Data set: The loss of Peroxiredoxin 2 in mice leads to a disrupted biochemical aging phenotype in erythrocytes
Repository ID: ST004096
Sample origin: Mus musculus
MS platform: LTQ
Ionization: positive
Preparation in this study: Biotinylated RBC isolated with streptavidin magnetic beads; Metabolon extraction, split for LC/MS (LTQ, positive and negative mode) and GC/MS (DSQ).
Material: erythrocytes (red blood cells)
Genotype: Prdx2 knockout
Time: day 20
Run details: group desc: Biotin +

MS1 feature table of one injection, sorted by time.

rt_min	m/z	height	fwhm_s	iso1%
5.35	763.8	1.9e4	7	-
5.35	777.4	1.8e4	4	-
5.35	783.2	1.8e4	4	-
5.35	710.8	1.8e4	3	-
5.35	891.4	1.7e4	4	-
5.35	605.3	1.7e4	3	-
5.35	610.1	1.6e4	9	-
5.35	817.9	1.6e4	7	-
5.35	820.8	1.6e4	5	-
5.35	222.3	1.5e4	3	-
5.35	539.3	1.1e4	4	-
5.35	644.5	4.6e4	2	-
5.35	830.1	4.4e4	4	-
5.35	432.5	3.3e4	3	-
5.35	792.5	3.2e4	9	-
5.35	762.0	2.4e4	7	65
5.35	540.1	2.4e4	5	-
5.35	826.6	2.2e4	9	-
5.35	666.3	2.0e4	2	-
5.35	870.4	1.8e4	6	-
5.36	638.7	3.2e4	3	-
5.36	707.7	2.8e4	5	-
5.36	689.6	2.8e4	6	-
5.36	826.1	2.6e4	7	-
5.36	760.8	2.5e4	5	-
5.36	788.4	2.5e4	4	-
5.36	724.8	2.3e4	5	-
5.36	821.8	2.1e4	7	-
5.36	647.6	2.0e4	6	-
5.36	667.6	1.8e4	5	-
5.36	723.7	1.7e4	3	-
5.36	688.5	1.5e4	5	-
5.36	379.4	4.5e4	5	-
5.36	241.2	3.5e4	7	-
5.36	800.4	3.0e4	4	-
5.36	685.6	2.8e4	5	-
5.36	804.7	2.6e4	6	-
5.36	735.5	2.2e4	4	-
5.36	684.5	1.3e4	3	-
5.36	573.3	1.1e4	3	-
5.37	387.3	5.7e4	7	-
5.37	785.4	5.6e4	2	61
5.37	392.1	4.8e4	7	-
5.37	167.0	4.7e4	47	-
5.37	293.2	3.6e4	8	-
5.37	794.3	3.3e4	4	-
5.37	717.3	2.3e4	5	-
5.37	462.2	2.3e4	5	-
5.37	719.6	2.2e4	4	-
5.37	485.3	2.2e4	13	-
5.37	827.6	2.0e4	3	-
5.37	664.5	1.9e4	4	-
5.37	266.3	1.4e4	5	-
5.38	271.2	5.1e4	4	-
5.38	680.3	4.9e4	5	-
5.38	309.3	4.7e4	2	-
5.38	343.3	4.1e4	16	-
5.38	705.8	3.9e4	2	-
5.38	287.1	3.8e4	4	-
5.38	289.2	3.5e4	2	-
5.38	247.2	2.6e4	4	-
5.38	716.3	2.4e4	5	-
5.38	766.4	2.3e4	4	-
5.38	212.2	2.1e4	15	-
5.38	658.4	2.1e4	4	-
5.38	524.4	2.0e4	2	-
5.38	282.3	1.9e4	13	-
5.38	709.6	1.9e4	5	-
5.38	660.6	1.8e4	6	-
5.38	745.7	1.6e4	6	-
5.38	698.3	1.4e4	4	-
5.38	514.3	1.3e4	4	-
5.38	170.2	1.2e4	4	-
5.38	764.5	5.4e4	4	42
5.38	754.5	2.9e4	6	-
5.38	682.4	2.5e4	8	-
5.38	537.2	2.5e4	9	-
5.38	793.5	2.5e4	9	-
5.38	718.3	2.3e4	6	-
5.38	604.4	1.8e4	3	-
5.39	269.3	4.7e4	13	-
5.39	888.1	2.8e4	4	-
5.39	492.2	2.2e4	13	-
5.39	670.2	2.1e4	4	-
5.39	233.3	1.7e4	5	-
5.39	191.2	1.3e4	9	-
5.39	158.2	1.2e4	4	-
5.40	264.2	4.3e4	2	-
5.40	843.4	4.3e4	3	50
5.40	453.2	3.5e4	4	-
5.40	824.2	3.2e4	11	-
5.40	468.3	3.1e4	5	-
5.40	349.3	3.0e4	5	-
5.40	489.3	2.8e4	4	-
5.40	347.3	2.7e4	4	-
5.40	541.3	2.0e4	4	-
5.40	190.2	1.3e4	3	-
5.40	874.4	1.1e4	3	-
5.40	299.2	5.1e4	19	-
5.40	352.1	4.1e4	2	-
5.40	741.9	3.9e4	3	-
5.40	494.3	2.4e4	7	-
5.40	672.5	2.2e4	3	-
5.40	537.6	2.2e4	7	-
5.40	727.7	2.1e4	3	-
5.40	841.9	1.7e4	5	-
5.40	747.8	1.7e4	2	-
5.40	160.3	1.6e4	10	-
5.40	904.0	1.4e4	3	-
5.40	221.1	1.3e4	2	-
5.41	316.2	5.0e4	8	-
5.41	807.7	2.8e4	4	-
5.41	744.6	2.6e4	8	-
5.41	889.1	1.9e4	7	-
5.41	799.6	1.5e4	4	-
5.42	409.3	4.3e4	12	-
5.42	488.1	4.0e4	4	-
5.42	315.6	3.8e4	3	-
5.42	535.3	2.5e4	4	-
5.42	493.3	2.1e4	3	-
5.42	529.5	1.6e4	4	-
5.42	334.2	1.5e4	4	-
5.42	518.3	1.1e4	2	-
5.42	791.5	5.2e4	8	-
5.42	285.2	4.6e4	3	-
5.42	570.3	3.0e4	2	-
5.42	823.6	2.8e4	3	-
5.42	539.5	2.7e4	2	-
5.42	511.3	2.2e4	3	-
5.42	536.2	1.6e4	5	-
5.42	219.1	8.5e3	2	-
5.43	512.3	3.2e4	4	-
5.43	715.2	2.3e4	4	-
5.43	466.2	2.0e4	11	-
5.43	623.4	2.0e4	8	-
5.44	336.5	3.1e4	6	-
5.44	731.5	2.7e4	7	-
5.44	177.0	2.3e4	3	-
5.44	611.6	2.0e4	3	-
5.44	703.1	2.0e4	3	-
5.44	277.4	1.3e4	4	-
5.44	867.0	3.4e4	4	-
5.44	845.8	2.2e4	4	-
5.44	700.4	2.1e4	7	-
5.44	737.7	2.0e4	2	-
5.44	538.3	1.9e4	4	-
5.44	847.4	1.8e4	3	-
5.44	903.5	1.7e4	2	-
5.44	777.7	1.6e4	3	-
5.44	601.4	1.3e4	3	-
5.45	754.3	4.8e4	3	-
5.45	771.7	4.6e4	3	-
5.45	317.3	4.4e4	5	-
5.45	343.1	3.3e4	11	-
5.45	765.6	3.0e4	10	-
5.45	554.3	2.8e4	6	-
5.45	696.4	2.7e4	7	-
5.45	757.5	2.4e4	4	-
5.45	860.4	2.1e4	3	-
5.45	656.2	1.6e4	2	-
5.45	602.5	1.6e4	2	-
5.46	486.2	5.7e4	2	38
5.46	766.5	5.0e4	3	73
5.46	683.5	4.0e4	2	51
5.46	727.5	3.1e4	3	-
5.46	800.6	3.1e4	6	-
5.46	671.0	1.9e4	4	-
5.46	600.3	1.6e4	14	-
5.46	558.3	1.5e4	4	-
5.46	663.2	1.5e4	5	-
5.46	610.1	1.3e4	3	-
5.46	639.5	4.6e4	2	-
5.46	345.4	2.2e4	4	-
5.46	282.2	2.1e4	5	-
5.46	229.2	2.0e4	13	-
5.46	738.5	1.9e4	6	-
5.46	734.7	1.9e4	5	-
5.46	189.2	1.3e4	2	-
5.47	550.2	5.1e4	3	-
5.47	595.4	4.2e4	3	-
5.47	465.3	3.4e4	7	-
5.47	741.3	2.8e4	3	-
5.47	725.4	1.9e4	6	-
5.47	862.5	1.5e4	3	-
5.47	657.3	1.4e4	3	-
5.47	326.3	4.7e4	4	-
5.47	365.2	4.6e4	3	-
5.47	278.1	4.4e4	3	-
5.47	369.4	3.3e4	4	-
5.47	512.7	3.1e4	4	-
5.47	223.2	3.1e4	5	-
5.47	624.3	2.1e4	3	-
5.47	618.3	1.8e4	6	-
5.47	901.6	1.4e4	4	-
5.47	515.4	1.4e4	2	-
5.47	640.8	1.1e4	5	-
5.48	375.3	4.4e4	3	-
5.48	511.6	4.2e4	6	-
5.48	358.5	4.1e4	3	-
5.48	509.5	4.1e4	2	48
